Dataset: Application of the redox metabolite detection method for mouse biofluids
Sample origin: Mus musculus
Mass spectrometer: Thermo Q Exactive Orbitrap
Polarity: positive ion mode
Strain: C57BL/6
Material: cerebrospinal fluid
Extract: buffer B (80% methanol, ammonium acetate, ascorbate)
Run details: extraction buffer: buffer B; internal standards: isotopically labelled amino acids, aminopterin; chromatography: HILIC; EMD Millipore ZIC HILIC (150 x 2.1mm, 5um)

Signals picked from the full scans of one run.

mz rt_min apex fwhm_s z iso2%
150.091 17.48 1.7e4 9 - -
492.404 17.48 1.4e4 8 - -
126.103 17.48 1.4e4 8 - -
405.299 17.50 2.1e4 24 - -
146.165 17.50 1.9e4 56 - -
280.983 17.53 4.7e4 121 - -
156.077 17.53 1.7e4 30 - -
453.902 17.55 2.3e4 110 - -
171.959 17.55 1.5e4 29 - -
197.117 17.55 1.5e4 27 - -
219.971 17.55 1.5e4 9 - -
311.944 17.58 5.8e4 56 - -
452.880 17.58 3.4e4 130 - -
126.066 17.58 2.3e4 23 - -
116.071 17.58 2.2e4 78 - -
151.075 17.58 1.7e4 68 - -
129.139 17.58 1.6e4 14 - -
334.960 17.58 1.6e4 14 - -
239.128 17.60 1.9e4 26 - -
256.933 17.60 1.5e4 23 - -
335.944 17.63 2.0e4 23 - -
476.198 17.63 1.9e4 21 - -
180.102 17.63 1.8e4 48 - -
170.925 17.63 1.6e4 62 - -
182.024 17.65 1.9e4 27 - -
222.965 17.65 1.8e4 20 - -
113.071 17.65 1.6e4 15 - -
294.206 17.65 1.6e4 12 - -
169.170 17.65 1.5e4 21 - -
126.055 17.68 3.9e4 69 - -
115.075 17.68 2.9e4 36 - -
570.456 17.68 1.8e4 24 - -
227.200 17.68 1.6e4 24 - -
251.978 17.70 3.1e4 149 - -
121.101 17.70 2.4e4 60 - -
137.025 17.70 1.8e4 36 - -
221.138 17.70 1.7e4 32 - -
166.046 17.70 1.7e4 38 - -
400.350 17.70 1.7e4 12 - -
201.160 17.70 1.7e4 11 - -
116.002 17.70 1.6e4 15 - -
378.900 17.73 4.0e4 213 - -
186.112 17.73 1.6e4 11 - -
142.948 17.73 1.5e4 18 - -
125.037 17.75 2.2e4 9 - -
352.971 17.75 1.9e4 50 - -
137.096 17.75 1.8e4 26 - -
153.102 17.75 1.7e4 65 - -
123.092 17.75 1.6e4 33 - -
145.122 17.75 1.5e4 27 - -
380.336 17.75 1.5e4 17 - -
120.089 17.78 2.5e4 48 - -
144.043 17.78 1.6e4 11 - -
125.060 17.78 1.6e4 15 - -
322.294 17.80 1.9e4 77 - -
686.199 17.80 1.7e4 23 - -
256.983 17.83 4.7e4 133 - -
179.990 17.83 2.6e4 196 - -
223.980 17.83 2.2e4 15 - -
403.304 17.83 2.1e4 75 - -
240.096 17.83 1.7e4 15 - -
124.076 17.83 1.7e4 8 - -
204.087 17.83 1.6e4 23 - -
181.939 17.85 3.0e4 48 - -
128.071 17.85 2.6e4 154 - -
143.118 17.85 2.3e4 125 - -
424.362 17.85 2.1e4 56 - -
376.900 17.85 2.0e4 44 - -
244.190 17.85 2.0e4 86 - -
492.404 17.85 1.7e4 29 - -
164.136 17.85 1.6e4 15 - -
126.128 17.85 1.6e4 27 - -
125.038 17.88 2.1e4 35 - -
127.050 17.88 2.0e4 29 - -
144.102 17.88 1.8e4 26 - -
112.039 17.88 1.8e4 12 - -
211.952 17.88 1.5e4 9 - -
118.065 17.88 1.4e4 12 - -
284.149 17.88 1.4e4 12 - -
195.088 17.90 1.8e4 15 - -
137.132 17.90 1.6e4 15 - -
138.066 17.90 1.4e4 20 - -
141.066 17.93 2.3e4 87 - -
254.175 17.93 2.0e4 30 - -
126.102 17.93 1.9e4 12 - -
138.103 17.93 1.8e4 20 - -
193.158 17.93 1.5e4 11 - -
188.129 17.95 2.1e4 130 - -
213.185 17.95 1.8e4 12 - -
153.066 17.95 1.7e4 21 - -
269.004 17.95 1.5e4 9 - -
152.071 17.98 1.7e4 39 - -
136.076 17.98 1.7e4 21 - -
499.204 17.98 1.5e4 11 - -
238.180 18.00 3.2e4 84 - -
337.940 18.00 2.1e4 146 - -
190.050 18.00 2.0e4 23 - -
129.091 18.00 2.0e4 50 - -
201.160 18.00 1.8e4 18 - -
335.944 18.00 1.8e4 29 - -
227.200 18.00 1.5e4 24 - -
191.128 18.03 2.1e4 9 - -
100.039 18.03 2.0e4 47 - -
87.044 18.03 1.8e4 36 - -
154.050 18.05 2.2e4 50 - -
392.287 18.05 2.1e4 39 - -
300.201 18.05 1.5e4 12 - -
202.144 18.05 1.4e4 20 - -
98.984 18.08 3.7e4 33 - -
139.086 18.08 1.8e4 104 - -
390.877 18.08 1.7e4 41 - -
96.044 18.08 1.5e4 20 - -
257.967 18.10 6.8e4 154 - -
155.990 18.10 2.7e4 161 - -
375.925 18.10 2.3e4 186 - -
180.003 18.10 1.9e4 107 - -
140.082 18.10 1.4e4 14 - -
183.168 18.13 2.6e4 32 - -
160.181 18.13 2.6e4 216 - -
143.081 18.13 1.9e4 65 - -
350.326 18.13 1.9e4 91 - -
117.139 18.13 1.9e4 48 - -
180.102 18.13 1.7e4 8 - -
195.974 18.13 1.4e4 35 - -
156.077 18.13 1.4e4 20 - -
154.123 18.15 1.7e4 53 - -
453.874 18.15 1.6e4 15 - -
125.060 18.15 1.5e4 12 - -
157.097 18.15 1.4e4 11 - -
550.217 18.18 2.0e4 39 - -
203.143 18.18 1.9e4 66 - -
208.133 18.20 1.6e4 9 - -
312.899 18.20 1.4e4 15 - -
170.154 18.23 2.0e4 27 - -
195.138 18.23 2.0e4 54 - -
126.066 18.23 1.9e4 72 - -
285.199 18.23 1.9e4 30 - -
136.112 18.23 1.7e4 27 - -
269.004 18.26 1.7e4 9 - -
332.005 18.28 2.4e4 238 - -
234.134 18.28 2.0e4 27 - -
187.096 18.28 2.0e4 20 - -
223.980 18.28 1.7e4 30 - -
196.967 18.31 5.3e4 98 - -
221.017 18.31 3.9e4 176 - -
250.994 18.31 3.8e4 130 - -
98.984 18.31 3.7e4 23 - -
215.973 18.31 2.4e4 80 - -
686.199 18.31 2.0e4 27 - -
75.093 18.31 1.9e4 42 - -
151.075 18.31 1.9e4 17 - -
177.112 18.31 1.8e4 92 - -
416.871 18.31 1.8e4 33 - -
300.923 18.33 3.1e4 149 - -
298.922 18.33 2.1e4 42 - -
277.179 18.33 2.0e4 48 - -
293.174 18.36 1.5e4 27 - -
155.081 18.36 1.4e4 12 - -
126.055 18.38 2.9e4 6 - -
180.102 18.38 2.2e4 51 - -
89.071 18.38 1.5e4 14 - -
102.013 18.41 3.9e4 170 - -
664.461 18.41 2.3e4 66 - -
144.043 18.41 2.0e4 68 - -
244.932 18.41 1.9e4 83 - -
139.050 18.43 5.4e4 72 - -
112.039 18.43 2.0e4 11 - -
131.118 18.43 2.0e4 24 - -
200.201 18.43 1.9e4 21 - -
359.921 18.43 1.9e4 68 - -
394.352 18.43 1.9e4 18 - -
124.076 18.43 1.7e4 9 - -
278.927 18.43 1.6e4 30 - -
152.082 18.43 1.5e4 26 - -
294.206 18.43 1.4e4 11 - -
117.102 18.46 2.1e4 80 - -
526.430 18.46 2.0e4 9 - -
254.175 18.46 1.8e4 35 - -
234.148 18.46 1.8e4 57 - -
468.388 18.46 1.7e4 11 - -
126.102 18.46 1.6e4 15 - -
759.219 18.48 2.2e4 155 - -
137.096 18.48 2.0e4 42 - -
99.055 18.48 1.9e4 30 - -
187.180 18.48 1.8e4 6 - -
137.025 18.48 1.7e4 48 - -
210.112 18.48 1.6e4 33 - -
275.978 18.48 1.5e4 23 - -
200.128 18.51 1.7e4 54 - -
338.894 18.56 2.1e4 14 - -
187.096 18.56 1.7e4 36 - -
230.139 18.56 1.7e4 8 - -
184.920 18.56 1.4e4 17 - -
285.200 18.58 2.2e4 15 - -
550.217 18.58 1.9e4 11 - -
208.133 18.58 1.8e4 35 - -
126.128 18.58 1.7e4 20 - -
219.971 18.58 1.5e4 11 - -
174.001 18.61 7.9e4 140 - -
119.039 18.61 7.8e4 95 - -
